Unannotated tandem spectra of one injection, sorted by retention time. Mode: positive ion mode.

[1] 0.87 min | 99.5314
- 5-20%: 82.9198
- 20-50%: 80.0355
- above 50% of base peak: 88.0211 / 89.0252 / 97.9925

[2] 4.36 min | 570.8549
- 20-50%: 89.0591 / 145.0908 / 147.1002 / 158.0907 / 173.0991 / 174.0686 / 181.0878 / 193.0651 / 208.0556 / 232.9324 / 243.1390 / 246.1503 / 259.0844 / 263.1791 / 283.1734 / 283.1906 / 305.1494 / 308.1897 / 310.9123 / 331.1624 / 415.0925 / 419.1988 / 437.3138 / 468.4703 / 490.7495 / 533.7492 / 536.8188 / 544.2640 / 564.0056
- above 50% of base peak: 103.0782 / 570.8618

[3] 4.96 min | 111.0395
- below 5%: 104.9981
- 5-20%: 91.1264 / 92.9348
- 20-50%: 87.0009 / 99.0152 / 102.0337 / 105.0147
- above 50% of base peak: 79.0186 / 88.0226 / 97.0282

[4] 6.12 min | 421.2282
- below 5%: 104.0703 / 115.1097 / 139.0543 / 146.9783 / 227.2041 / 233.0780 / 241.1976 / 295.0146 / 310.8239 / 319.9466 / 320.3065 / 329.1062 / 339.2916 / 341.4043 / 341.6920 / 350.1191 / 353.2160 / 360.2715 / 362.1982 / 366.1646 / 370.0639 / 384.1612 / 386.6736 / 401.1774 / 405.9913 / 412.8642 / 416.2236 / 416.7177 / 419.2842
- 5-20%: 321.1465
- 20-50%: 342.2687 / 419.1779
- above 50% of base peak: 341.2663 / 421.2326

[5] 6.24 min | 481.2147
- 5-20%: 102.0710 / 133.0863 / 139.0552 / 177.1121 / 181.0004 / 181.0422 / 207.0557 / 225.1481 / 227.2031 / 231.0513 / 233.0792 / 243.1629 / 251.0778 / 259.1699 / 261.1785 / 271.1917 / 274.9891 / 277.1831 / 301.2191 / 317.1744 / 331.2262 / 339.8864 / 351.8292 / 375.2426 / 378.8812 / 387.1122 / 401.2565 / 416.8571 / 436.1547 / 447.3376 / 464.8722 / 465.3422 / 468.7685 / 478.9456 / 479.2893
- above 50% of base peak: 481.2161

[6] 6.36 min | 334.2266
- below 5%: 291.1793 / 315.2234
- 5-20%: 84.0165 / 95.0862 / 98.9756 / 112.0308 / 131.0013 / 149.0157 / 184.1738 / 201.0139 / 205.1980 / 209.0700 / 223.0609 / 223.2138 / 224.1291 / 229.1267 / 232.1374 / 241.1648 / 263.9706 / 265.1522 / 267.1684 / 280.1645 / 280.9288 / 302.0827 / 303.1732 / 304.8978 / 309.1738 / 312.9020 / 314.2401 / 322.0486 / 332.3359
- 20-50%: 279.1639 / 297.1760 / 315.1765
- above 50% of base peak: 334.2268

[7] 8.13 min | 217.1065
- below 5%: 189.0433
- above 50% of base peak: 217.1063

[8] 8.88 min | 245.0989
- below 5%: 99.1256 / 173.8000 / 193.9352 / 206.8244
- 5-20%: 107.9662 / 176.0632 / 243.1168
- above 50% of base peak: 245.1007

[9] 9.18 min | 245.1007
- 5-20%: 139.1826
- 20-50%: 107.9654
- above 50% of base peak: 124.0844 / 245.0977

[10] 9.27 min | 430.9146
- 5-20%: 158.9585 / 347.7096 / 403.2333
- 20-50%: 278.9043 / 279.8972 / 340.8758 / 370.0836 / 387.1734 / 429.3368
- above 50% of base peak: 90.9764 / 226.9537 / 294.9293 / 296.8679 / 304.8599 / 364.9338 / 372.9516 / 408.9715

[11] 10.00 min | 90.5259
- below 5%: 88.0625
- 5-20%: 80.0141 / 87.9835
- 20-50%: 79.0180
- above 50% of base peak: 88.0232

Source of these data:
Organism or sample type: Homo sapiens
MS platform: maXis
Study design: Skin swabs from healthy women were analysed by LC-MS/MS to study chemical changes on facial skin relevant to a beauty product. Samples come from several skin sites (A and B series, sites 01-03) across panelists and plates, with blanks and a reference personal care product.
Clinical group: healthy
Method: C18 reverse phase, ESI positive, maXis
Extract: ethanol-water 1:1
Material: facial skin swab
Study: Shiseido skin samples
Tags: skin, beauty products
Accession: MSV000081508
